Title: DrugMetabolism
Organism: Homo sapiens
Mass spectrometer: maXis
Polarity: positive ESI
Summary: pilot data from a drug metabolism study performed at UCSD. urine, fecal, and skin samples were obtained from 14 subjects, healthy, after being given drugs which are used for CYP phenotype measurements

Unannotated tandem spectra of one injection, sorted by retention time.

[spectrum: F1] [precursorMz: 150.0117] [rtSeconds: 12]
m/z  RA
82.012  97
83.013  46
88.949  70
89.941  64
100.022  75
110.009  657
128.019  999
128.094  85
132.996  46
146.029  161
$$$$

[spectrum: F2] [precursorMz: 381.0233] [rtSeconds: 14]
m/z  RA
82.945  76
199.990  60
203.053  572
206.890  32
255.036  107
269.043  33
323.015  100
335.013  58
337.037  73
381.026  999
$$$$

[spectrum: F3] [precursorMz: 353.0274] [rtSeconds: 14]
m/z  RA
80.949  50
98.917  77
158.960  63
180.905  53
216.922  56
251.029  53
263.033  78
265.039  50
309.037  70
353.030  999
$$$$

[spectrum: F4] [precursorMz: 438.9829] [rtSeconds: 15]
m/z  RA
80.945  27
199.989  27
222.886  25
256.817  37
261.014  33
381.021  159
382.029  29
396.991  45
403.006  999
404.007  107
$$$$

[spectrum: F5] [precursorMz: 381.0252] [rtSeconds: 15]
m/z  RA
80.948  123
164.925  92
199.986  128
203.053  999
204.056  62
221.059  56
274.918  59
323.022  160
337.034  87
381.024  770
$$$$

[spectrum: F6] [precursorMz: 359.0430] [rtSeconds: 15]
m/z  RA
132.003  17
199.992  31
204.024  51
255.033  26
269.048  199
270.060  16
287.058  14
301.037  48
315.052  28
359.044  999
$$$$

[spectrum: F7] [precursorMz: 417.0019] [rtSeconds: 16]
m/z  RA
199.989  68
255.033  24
269.046  29
323.015  21
337.034  52
359.047  127
375.011  29
381.025  999
382.030  186
$$$$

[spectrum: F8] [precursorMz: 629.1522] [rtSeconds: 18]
m/z  RA
204.023  21
315.081  108
337.062  999
338.064  126
339.069  22
629.150  77
$$$$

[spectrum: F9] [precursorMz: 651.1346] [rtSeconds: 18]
m/z  RA
269.047  26
315.081  999
316.082  139
337.059  29
359.043  600
360.046  54
381.035  22
403.007  30
651.134  241
$$$$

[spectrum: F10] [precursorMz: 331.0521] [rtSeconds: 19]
m/z  RA
203.058  104
225.054  117
243.068  124
251.039  35
269.043  127
287.053  115
288.058  41
305.068  173
306.071  50
331.051  999
$$$$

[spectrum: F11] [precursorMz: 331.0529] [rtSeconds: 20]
m/z  RA
181.067  88
187.076  47
207.044  44
225.056  57
243.066  87
251.035  47
269.043  92
287.055  180
305.064  124
331.054  999
$$$$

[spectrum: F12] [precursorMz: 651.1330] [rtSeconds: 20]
m/z  RA
199.989  25
269.049  41
301.039  32
315.081  999
316.084  82
317.084  36
337.059  63
359.043  607
360.045  74
651.135  274
$$$$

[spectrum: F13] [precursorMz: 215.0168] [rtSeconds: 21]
m/z  RA
100.990  50
113.021  36
132.102  49
169.032  32
193.001  37
211.014  59
215.016  999
$$$$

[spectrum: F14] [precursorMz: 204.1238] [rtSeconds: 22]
m/z  RA
85.027  325
145.048  101
162.022  16
171.047  32
185.962  26
204.125  999
$$$$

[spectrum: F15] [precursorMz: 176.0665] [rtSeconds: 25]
m/z  RA
116.070  121
132.954  42
133.931  61
134.999  55
151.938  54
152.026  59
158.023  40
158.092  44
159.079  50
176.066  999
$$$$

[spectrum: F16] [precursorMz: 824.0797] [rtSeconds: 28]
m/z  RA
191.043  92
203.053  265
315.082  183
601.452  121
621.975  104
644.014  999
645.012  134
727.044  181
730.938  107
765.708  107
$$$$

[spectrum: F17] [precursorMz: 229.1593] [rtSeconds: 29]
m/z  RA
142.086  131
143.000  86
146.027  71
168.990  62
205.022  55
229.157  999
$$$$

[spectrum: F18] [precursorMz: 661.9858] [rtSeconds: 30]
m/z  RA
203.064  114
315.082  737
359.040  175
375.004  298
388.983  96
526.997  123
566.902  111
591.957  105
622.028  533
659.990  999
$$$$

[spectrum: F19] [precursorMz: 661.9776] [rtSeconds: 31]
m/z  RA
295.100  151
315.072  295
317.091  147
353.019  128
376.986  108
383.017  105
438.846  138
539.001  157
622.031  246
659.986  999
$$$$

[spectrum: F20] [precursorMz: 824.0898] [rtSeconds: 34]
m/z  RA
203.032  130
203.057  312
315.078  222
319.111  87
354.015  90
430.159  80
622.028  76
644.007  999
694.755  78
741.221  80
$$$$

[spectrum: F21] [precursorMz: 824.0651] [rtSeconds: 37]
m/z  RA
164.922  107
188.064  107
203.052  333
211.049  107
315.075  354
396.448  119
644.014  999
645.026  275
746.513  116
750.824  107
$$$$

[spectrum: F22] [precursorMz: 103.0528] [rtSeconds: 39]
m/z  RA
77.038  82
88.020  124
103.054  999
$$$$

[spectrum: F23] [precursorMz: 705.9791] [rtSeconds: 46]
m/z  RA
84.080  46
86.094  67
236.020  41
602.022  74
643.031  80
644.014  999
645.023  176
645.997  112
665.235  45
705.970  81
$$$$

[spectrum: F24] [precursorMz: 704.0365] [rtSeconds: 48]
m/z  RA
83.057  35
556.793  33
560.952  37
600.725  33
602.034  43
610.347  39
643.871  38
644.011  999
644.758  35
645.001  153
$$$$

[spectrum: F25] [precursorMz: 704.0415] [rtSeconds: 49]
m/z  RA
321.150  58
350.946  55
370.267  27
420.006  62
526.944  29
538.958  26
568.966  29
585.862  32
644.010  999
645.010  350
$$$$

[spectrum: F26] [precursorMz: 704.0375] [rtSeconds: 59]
m/z  RA
84.076  58
387.892  49
466.958  74
538.700  61
602.029  56
606.787  49
643.252  74
644.008  999
645.016  357
655.874  49
$$$$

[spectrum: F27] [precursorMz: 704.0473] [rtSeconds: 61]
m/z  RA
84.912  60
393.924  50
526.924  37
581.478  53
583.027  57
641.234  40
644.009  999
645.008  141
646.025  90
684.794  42
$$$$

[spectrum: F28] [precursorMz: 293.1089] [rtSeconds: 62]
m/z  RA
114.058  80
132.063  285
132.974  83
160.060  999
161.065  57
171.118  51
175.033  57
191.184  117
250.949  120
$$$$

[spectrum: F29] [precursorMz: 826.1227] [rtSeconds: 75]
m/z  RA
188.071  245
205.095  418
206.095  64
249.065  48
447.105  48
558.030  48
622.027  999
622.920  55
623.031  73
728.028  55
$$$$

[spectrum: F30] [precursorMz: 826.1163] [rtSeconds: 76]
m/z  RA
188.070  243
189.073  34
203.051  44
205.099  343
206.099  65
371.973  31
622.030  999
623.030  102
624.032  28
644.025  75
$$$$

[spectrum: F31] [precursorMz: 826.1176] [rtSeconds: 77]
m/z  RA
188.070  114
205.064  24
205.098  379
206.103  33
207.104  20
620.693  23
622.027  999
622.222  29
623.024  203
678.843  21
$$$$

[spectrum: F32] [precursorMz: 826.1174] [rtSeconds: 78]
m/z  RA
188.070  227
205.098  338
206.099  33
249.055  23
539.920  22
540.040  26
578.986  22
622.029  999
623.034  182
644.017  62
$$$$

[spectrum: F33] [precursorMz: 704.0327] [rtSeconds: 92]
m/z  RA
284.984  42
484.982  31
518.761  47
552.807  41
641.894  23
643.882  35
644.012  999
645.016  175
662.953  26
685.972  35
$$$$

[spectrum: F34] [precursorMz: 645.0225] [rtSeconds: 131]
m/z  RA
360.142  878
370.230  848
372.940  817
392.918  696
460.882  727
560.000  848
574.904  969
617.074  727
623.287  999
625.183  757
$$$$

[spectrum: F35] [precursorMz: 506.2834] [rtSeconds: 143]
m/z  RA
112.074  119
159.091  316
377.867  116
395.219  129
450.247  186
459.238  233
481.262  124
488.259  212
501.801  142
506.286  999
$$$$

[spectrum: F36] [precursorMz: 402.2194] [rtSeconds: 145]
m/z  RA
86.093  429
130.061  263
159.094  999
175.116  305
201.126  196
225.117  178
288.200  643
309.180  190
356.693  196
402.222  260
$$$$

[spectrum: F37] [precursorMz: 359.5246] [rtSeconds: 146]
m/z  RA
120.079  999
175.038  105
210.126  224
217.090  105
270.982  122
307.160  119
322.189  234
342.947  129
353.862  163
355.693  124
$$$$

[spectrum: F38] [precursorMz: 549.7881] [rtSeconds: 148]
m/z  RA
110.070  146
138.065  36
159.091  27
175.118  51
271.180  20
296.152  95
297.153  33
324.146  153
325.150  19
549.790  999
$$$$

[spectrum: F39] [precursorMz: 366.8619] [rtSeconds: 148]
m/z  RA
86.095  549
159.087  309
173.130  420
175.118  811
271.177  408
288.203  999
289.206  349
296.153  424
306.122  355
324.147  529
$$$$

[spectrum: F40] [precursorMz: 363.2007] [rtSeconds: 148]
m/z  RA
172.076  108
204.098  114
262.917  64
288.211  65
296.153  72
324.146  123
345.002  60
347.141  64
361.166  67
363.203  999
$$$$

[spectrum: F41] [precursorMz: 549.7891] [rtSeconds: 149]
m/z  RA
110.071  187
165.078  31
175.122  50
296.153  113
297.159  32
324.146  129
375.150  25
488.331  26
540.791  38
549.789  999
$$$$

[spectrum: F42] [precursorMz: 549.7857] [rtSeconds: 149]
m/z  RA
110.070  190
111.075  47
138.071  67
207.100  51
296.151  139
316.143  46
324.150  85
375.148  66
540.793  46
549.788  999
$$$$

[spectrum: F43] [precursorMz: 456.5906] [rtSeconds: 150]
m/z  RA
159.091  999
175.119  335
204.132  236
269.224  217
297.168  300
329.153  241
348.195  276
357.143  241
407.249  438
450.234  231
$$$$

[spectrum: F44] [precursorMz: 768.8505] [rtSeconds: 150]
m/z  RA
141.064  99
159.075  119
187.071  188
271.085  109
274.101  147
445.257  274
646.331  162
724.174  180
758.435  157
768.843  999
$$$$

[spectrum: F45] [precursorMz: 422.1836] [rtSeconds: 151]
m/z  RA
90.976  137
129.104  120
132.100  127
212.111  240
230.115  124
275.131  127
295.046  120
325.108  141
404.174  185
422.180  999
$$$$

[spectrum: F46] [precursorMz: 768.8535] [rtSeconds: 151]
m/z  RA
446.152  142
517.185  122
625.435  127
645.324  192
650.632  106
691.228  127
750.653  106
758.414  132
759.838  139
768.849  999
$$$$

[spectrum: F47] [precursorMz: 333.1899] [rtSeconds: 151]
m/z  RA
131.089  56
149.057  44
175.108  51
273.137  56
289.108  58
294.969  56
331.172  126
333.189  999
$$$$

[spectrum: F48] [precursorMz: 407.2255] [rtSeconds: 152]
m/z  RA
86.095  85
130.024  88
159.093  97
203.080  70
288.207  155
289.193  88
375.010  92
389.218  70
393.223  72
407.226  999
$$$$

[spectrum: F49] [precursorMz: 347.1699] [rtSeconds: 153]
m/z  RA
161.997  44
171.105  138
183.952  62
228.066  67
258.065  58
272.909  67
289.170  173
292.103  67
324.229  51
347.168  999
$$$$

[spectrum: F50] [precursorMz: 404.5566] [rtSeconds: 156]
m/z  RA
86.096  594
156.108  330
175.116  386
201.128  301
245.165  357
251.153  617
288.205  999
318.152  312
401.286  906
402.286  360
$$$$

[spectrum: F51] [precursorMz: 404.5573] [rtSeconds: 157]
m/z  RA
86.096  648
110.070  310
173.128  330
175.117  747
288.205  999
304.152  371
324.142  231
348.675  405
353.666  297
401.285  726
$$$$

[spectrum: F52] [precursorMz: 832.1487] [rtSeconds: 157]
m/z  RA
208.093  75
209.118  198
211.133  999
212.133  125
363.251  81
375.193  98
518.723  89
644.022  73
680.010  94
780.749  73
$$$$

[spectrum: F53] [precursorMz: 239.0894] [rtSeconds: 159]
m/z  RA
174.797  61
239.088  999
$$$$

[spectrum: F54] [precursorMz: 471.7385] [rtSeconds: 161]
m/z  RA
86.095  999
87.099  116
110.068  83
132.102  650
173.129  94
245.187  122
296.150  167
324.149  130
397.186  108
397.688  90
$$$$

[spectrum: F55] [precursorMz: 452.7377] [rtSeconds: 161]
m/z  RA
263.141  999
341.767  212
350.174  236
361.200  389
361.694  330
380.239  330
385.040  226
388.186  231
416.234  217
435.336  891
$$$$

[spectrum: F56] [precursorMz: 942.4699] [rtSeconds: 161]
m/z  RA
240.061  66
278.140  69
324.148  76
512.211  80
585.275  71
644.233  80
811.363  88
812.371  95
878.950  75
942.457  999
$$$$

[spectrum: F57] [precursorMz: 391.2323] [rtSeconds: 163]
m/z  RA
166.030  40
184.043  211
186.043  17
233.048  21
288.841  14
316.051  17
323.052  17
371.003  15
389.219  58
391.231  999
$$$$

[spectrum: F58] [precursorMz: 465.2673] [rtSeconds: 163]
m/z  RA
171.975  107
287.115  76
289.067  120
330.945  87
361.980  105
390.199  74
399.136  68
410.674  74
438.100  72
465.268  999
$$$$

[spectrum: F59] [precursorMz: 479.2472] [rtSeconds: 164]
m/z  RA
134.068  85
264.032  72
280.124  75
301.113  89
303.096  85
400.076  94
419.224  89
421.233  166
476.346  79
479.245  999
$$$$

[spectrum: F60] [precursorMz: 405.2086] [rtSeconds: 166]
m/z  RA
110.069  43
169.075  46
231.100  41
273.096  41
285.119  49
304.962  46
333.187  75
359.115  39
363.073  46
405.209  999
$$$$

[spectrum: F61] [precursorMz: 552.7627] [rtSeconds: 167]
m/z  RA
82.946  614
86.091  596
270.135  579
341.142  806
343.086  859
346.753  596
354.149  999
367.160  579
390.824  596
495.022  683
$$$$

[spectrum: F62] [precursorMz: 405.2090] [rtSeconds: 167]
m/z  RA
159.085  103
203.077  100
222.910  110
247.902  110
300.139  113
308.119  128
345.104  160
403.171  128
403.202  122
405.211  999
$$$$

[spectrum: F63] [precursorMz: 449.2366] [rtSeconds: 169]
m/z  RA
140.043  47
216.238  42
223.169  52
271.069  47
286.128  39
323.237  42
350.207  43
391.229  103
407.973  42
449.236  999
$$$$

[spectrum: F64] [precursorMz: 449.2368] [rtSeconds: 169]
m/z  RA
194.028  95
260.816  79
271.055  74
273.118  76
348.986  67
391.223  76
434.182  67
447.226  72
447.310  95
449.240  999
$$$$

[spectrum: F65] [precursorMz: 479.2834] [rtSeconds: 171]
m/z  RA
86.096  29
160.116  20
204.885  19
302.041  20
304.146  28
459.880  27
460.398  22
472.267  22
477.260  37
479.285  999
$$$$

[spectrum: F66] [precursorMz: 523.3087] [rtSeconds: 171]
m/z  RA
197.160  39
256.209  50
327.956  43
331.051  42
344.858  38
363.233  48
455.249  40
483.770  37
491.898  40
523.306  999
$$$$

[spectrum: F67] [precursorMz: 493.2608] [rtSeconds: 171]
m/z  RA
203.073  53
237.033  48
317.143  47
349.156  64
375.048  69
389.079  50
421.240  60
436.251  48
457.194  60
493.262  999
$$$$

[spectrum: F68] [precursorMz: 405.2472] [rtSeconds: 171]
m/z  RA
133.087  49
217.077  39
227.061  44
231.111  172
233.120  37
265.009  50
273.955  42
285.091  50
403.232  60
405.243  999
$$$$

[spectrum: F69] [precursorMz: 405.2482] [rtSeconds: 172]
m/z  RA
82.941  24
86.092  26
231.111  156
232.127  65
280.745  24
344.982  25
345.074  26
345.092  34
403.230  45
405.247  999
$$$$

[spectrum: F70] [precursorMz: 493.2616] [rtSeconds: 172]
m/z  RA
135.118  53
165.096  41
199.056  38
287.732  45
315.234  42
367.071  38
429.178  37
435.257  132
447.261  39
493.263  999
$$$$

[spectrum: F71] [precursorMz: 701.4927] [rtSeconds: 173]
m/z  RA
120.082  107
198.080  66
291.131  89
409.064  72
446.927  66
644.011  865
645.008  72
693.852  66
699.424  64
701.489  999
$$$$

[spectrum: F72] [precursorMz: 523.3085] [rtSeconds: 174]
m/z  RA
83.021  40
246.019  56
255.206  38
300.156  54
371.068  47
385.015  40
459.007  40
459.201  36
521.295  88
523.310  999
$$$$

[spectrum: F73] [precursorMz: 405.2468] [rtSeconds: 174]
m/z  RA
196.969  36
219.141  59
223.054  42
266.010  37
302.101  50
335.182  37
337.012  41
370.940  43
403.225  109
405.247  999
$$$$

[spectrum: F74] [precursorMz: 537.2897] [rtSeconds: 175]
m/z  RA
126.023  40
185.129  41
227.065  50
349.072  47
366.226  41
417.952  43
479.281  101
493.040  43
529.156  43
537.287  999
$$$$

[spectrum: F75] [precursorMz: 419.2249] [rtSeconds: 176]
m/z  RA
164.935  76
190.848  82
239.165  86
247.048  60
290.096  66
337.126  66
361.237  74
399.160  114
417.211  64
419.228  999
$$$$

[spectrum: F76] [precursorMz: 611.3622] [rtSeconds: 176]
m/z  RA
80.953  35
134.999  28
142.943  41
272.145  35
317.159  28
551.251  31
553.036  31
568.309  28
608.262  28
611.363  999
$$$$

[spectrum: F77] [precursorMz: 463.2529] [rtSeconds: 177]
m/z  RA
132.099  66
143.070  85
242.896  102
287.171  71
352.129  94
379.848  73
392.226  105
423.006  70
423.496  103
463.251  999
$$$$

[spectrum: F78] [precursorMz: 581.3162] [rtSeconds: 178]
m/z  RA
285.138  113
299.134  87
314.657  80
355.048  66
405.219  66
462.834  66
478.957  95
525.123  74
542.628  84
581.314  999
$$$$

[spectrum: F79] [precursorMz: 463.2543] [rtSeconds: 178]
m/z  RA
89.061  101
197.011  75
274.964  87
287.130  79
288.163  170
343.171  79
378.827  71
392.877  79
405.236  79
463.251  999
$$$$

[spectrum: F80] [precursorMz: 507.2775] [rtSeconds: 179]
m/z  RA
124.990  49
195.961  39
372.148  44
423.107  58
435.256  59
445.164  78
449.270  115
460.138  67
505.282  41
507.277  999
$$$$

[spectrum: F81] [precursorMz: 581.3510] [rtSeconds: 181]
m/z  RA
113.997  18
299.138  21
373.188  17
466.970  18
475.990  17
481.180  17
515.477  17
578.291  18
579.300  23
581.351  999
$$$$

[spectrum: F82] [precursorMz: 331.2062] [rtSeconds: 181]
m/z  RA
210.185  550
251.151  80
256.132  64
268.175  156
270.180  91
286.170  71
287.188  80
291.031  81
314.182  190
331.207  999
$$$$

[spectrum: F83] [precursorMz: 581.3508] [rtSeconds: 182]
m/z  RA
220.992  14
369.172  15
444.119  12
454.978  12
481.476  12
508.163  12
519.094  13
535.190  11
579.344  37
581.351  999
$$$$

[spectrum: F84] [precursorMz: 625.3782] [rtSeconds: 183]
m/z  RA
540.008  51
622.028  999
623.032  277
625.379  243
$$$$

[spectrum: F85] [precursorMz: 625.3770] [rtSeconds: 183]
m/z  RA
540.004  40
622.029  999
623.032  273
625.376  250
$$$$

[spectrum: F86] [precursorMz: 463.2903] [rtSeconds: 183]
m/z  RA
82.943  42
111.043  36
203.023  32
203.072  250
204.074  91
288.161  949
289.160  109
296.045  33
323.998  36
463.289  999
$$$$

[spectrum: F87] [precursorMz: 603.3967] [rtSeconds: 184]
m/z  RA
89.058  174
133.085  999
205.143  217
239.152  128
299.145  120
300.158  106
337.236  143
381.247  157
504.023  140
535.286  106
$$$$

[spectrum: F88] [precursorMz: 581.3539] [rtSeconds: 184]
m/z  RA
99.984  40
177.112  33
260.912  29
392.817  30
394.016  32
449.347  35
449.991  28
519.321  37
579.343  232
581.347  999
$$$$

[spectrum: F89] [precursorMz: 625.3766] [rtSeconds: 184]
m/z  RA
540.006  57
541.014  22
622.029  999
623.032  284
625.378  217
$$$$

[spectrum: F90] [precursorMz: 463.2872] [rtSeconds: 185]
m/z  RA
137.057  43
203.072  70
241.085  42
288.159  423
289.165  64
342.040  39
362.186  48
437.298  44
461.277  52
463.290  999
$$$$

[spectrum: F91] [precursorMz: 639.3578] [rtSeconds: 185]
m/z  RA
129.058  72
236.973  55
271.067  72
438.907  55
465.282  62
533.577  62
581.350  86
597.311  70
637.764  72
639.358  999
$$$$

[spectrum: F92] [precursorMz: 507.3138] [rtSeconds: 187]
m/z  RA
135.003  20
199.020  24
235.793  25
380.003  19
383.011  20
412.291  26
449.025  19
468.285  21
505.294  124
507.313  999
$$$$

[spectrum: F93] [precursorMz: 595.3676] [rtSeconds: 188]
m/z  RA
234.119  13
337.242  12
358.269  15
438.028  16
492.930  17
492.989  14
522.740  13
541.631  15
581.281  14
595.368  999
$$$$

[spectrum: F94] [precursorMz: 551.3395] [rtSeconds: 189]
m/z  RA
161.010  18
185.138  14
200.910  19
210.094  14
255.149  15
371.939  16
469.070  14
503.139  14
549.326  124
551.340  999
$$$$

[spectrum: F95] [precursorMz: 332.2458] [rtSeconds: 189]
m/z  RA
103.037  79
115.071  73
145.047  157
153.131  92
157.047  79
206.097  69
240.090  82
255.220  88
256.163  140
332.241  999
$$$$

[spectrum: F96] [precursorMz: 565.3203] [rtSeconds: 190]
m/z  RA
131.062  49
301.845  41
353.198  55
387.085  45
443.043  47
449.253  48
456.993  42
531.045  49
551.286  42
565.318  999
$$$$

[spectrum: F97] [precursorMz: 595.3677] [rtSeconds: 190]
m/z  RA
303.166  14
368.979  16
399.082  22
402.220  14
467.098  14
480.003  18
493.163  16
493.199  14
593.344  103
595.366  999
$$$$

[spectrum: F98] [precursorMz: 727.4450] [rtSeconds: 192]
m/z  RA
132.990  31
213.108  14
478.982  14
486.232  14
512.092  18
567.178  32
615.145  17
625.165  14
674.512  20
727.445  999
$$$$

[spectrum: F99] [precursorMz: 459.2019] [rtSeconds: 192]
m/z  RA
142.938  116
211.107  61
223.109  133
241.120  66
265.160  174
266.162  67
283.172  999
284.172  232
285.174  78
459.206  126
$$$$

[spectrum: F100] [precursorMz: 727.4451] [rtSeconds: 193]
m/z  RA
87.053  10
121.082  10
331.724  9
360.937  10
393.076  9
520.023  10
600.468  11
693.035  10
725.581  10
727.442  999
$$$$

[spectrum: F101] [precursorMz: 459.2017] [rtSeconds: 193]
m/z  RA
89.057  35
265.161  181
283.170  999
284.168  150
295.185  36
405.245  35
419.044  37
456.256  49
456.795  40
459.203  176
$$$$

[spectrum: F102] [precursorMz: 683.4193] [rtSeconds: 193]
m/z  RA
299.137  25
337.687  24
391.228  26
530.856  26
577.215  26
601.600  28
618.994  25
680.740  25
681.402  117
683.419  999
$$$$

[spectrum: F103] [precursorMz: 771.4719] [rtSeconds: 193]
m/z  RA
102.059  29
129.106  25
136.079  28
250.112  29
321.141  24
381.470  25
463.749  28
556.839  30
748.418  25
771.475  999
$$$$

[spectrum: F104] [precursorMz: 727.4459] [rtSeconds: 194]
m/z  RA
517.175  12
544.229  13
585.273  13
606.982  15
622.028  18
633.206  12
715.998  12
724.365  13
725.444  24
727.445  999
$$$$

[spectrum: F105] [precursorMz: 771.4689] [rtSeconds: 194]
m/z  RA
223.033  14
369.016  14
406.980  15
452.091  13
542.257  22
581.019  15
594.307  20
650.874  25
664.909  13
771.471  999
$$$$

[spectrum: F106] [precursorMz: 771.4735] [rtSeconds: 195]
m/z  RA
187.106  30
592.635  25
683.892  26
709.437  22
716.322  21
729.418  26
752.588  42
769.413  23
769.459  42
771.474  999
$$$$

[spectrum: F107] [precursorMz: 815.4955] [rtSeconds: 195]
m/z  RA
185.091  39
290.136  27
538.619  32
653.199  27
666.516  29
684.966  31
763.085  27
807.393  44
808.409  36
815.500  999
$$$$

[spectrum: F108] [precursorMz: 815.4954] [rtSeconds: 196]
m/z  RA
160.076  51
209.137  36
592.066  35
598.672  45
614.318  51
691.352  35
803.154  45
803.504  70
813.480  49
815.496  999
$$$$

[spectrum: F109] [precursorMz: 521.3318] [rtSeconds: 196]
m/z  RA
309.972  24
316.722  24
349.180  34
381.974  25
433.109  24
462.000  23
462.994  25
473.174  31
519.308  25
521.329  999
$$$$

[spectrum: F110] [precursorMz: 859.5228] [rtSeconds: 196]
m/z  RA
140.067  69
240.099  68
373.188  80
634.464  84
738.858  78
740.006  105
751.589  107
853.406  85
858.003  117
859.527  999
$$$$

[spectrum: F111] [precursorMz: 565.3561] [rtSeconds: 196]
m/z  RA
124.083  19
250.188  20
256.003  17
301.073  20
329.168  24
387.098  18
419.228  15
464.899  16
563.331  17
565.358  999
$$$$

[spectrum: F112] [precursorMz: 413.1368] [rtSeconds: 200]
m/z  RA
89.060  54
142.938  999
158.088  46
160.949  152
214.165  56
232.078  41
254.199  48
256.237  45
390.205  117
413.137  134
$$$$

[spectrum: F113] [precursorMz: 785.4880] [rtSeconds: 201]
m/z  RA
142.087  11
142.936  28
413.129  16
470.751  11
475.696  11
492.873  11
639.763  11
695.004  12
783.466  14
785.487  999
$$$$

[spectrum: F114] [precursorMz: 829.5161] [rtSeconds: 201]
m/z  RA
187.162  26
227.115  44
271.209  36
272.200  28
307.120  26
343.152  29
343.211  37
802.683  29
827.488  31
829.515  999
$$$$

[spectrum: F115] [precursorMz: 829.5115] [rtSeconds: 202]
m/z  RA
187.146  36
215.145  32
281.936  31
343.208  82
344.211  21
477.257  27
650.857  27
657.332  23
827.386  25
829.516  999
$$$$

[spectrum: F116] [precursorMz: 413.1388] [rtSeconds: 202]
m/z  RA
103.038  42
133.084  43
142.939  999
185.133  61
202.120  48
257.104  41
384.888  41
405.679  43
411.226  142
413.133  83
$$$$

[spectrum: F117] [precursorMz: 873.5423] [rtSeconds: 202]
m/z  RA
236.159  41
274.088  42
331.882  37
595.121  52
749.510  48
758.904  51
866.024  42
868.622  40
869.594  44
873.540  999
$$$$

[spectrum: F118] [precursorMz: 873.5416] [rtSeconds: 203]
m/z  RA
127.089  29
166.921  34
255.123  28
262.889  34
354.832  28
544.776  30
635.257  30
785.111  40
870.993  35
873.539  999
$$$$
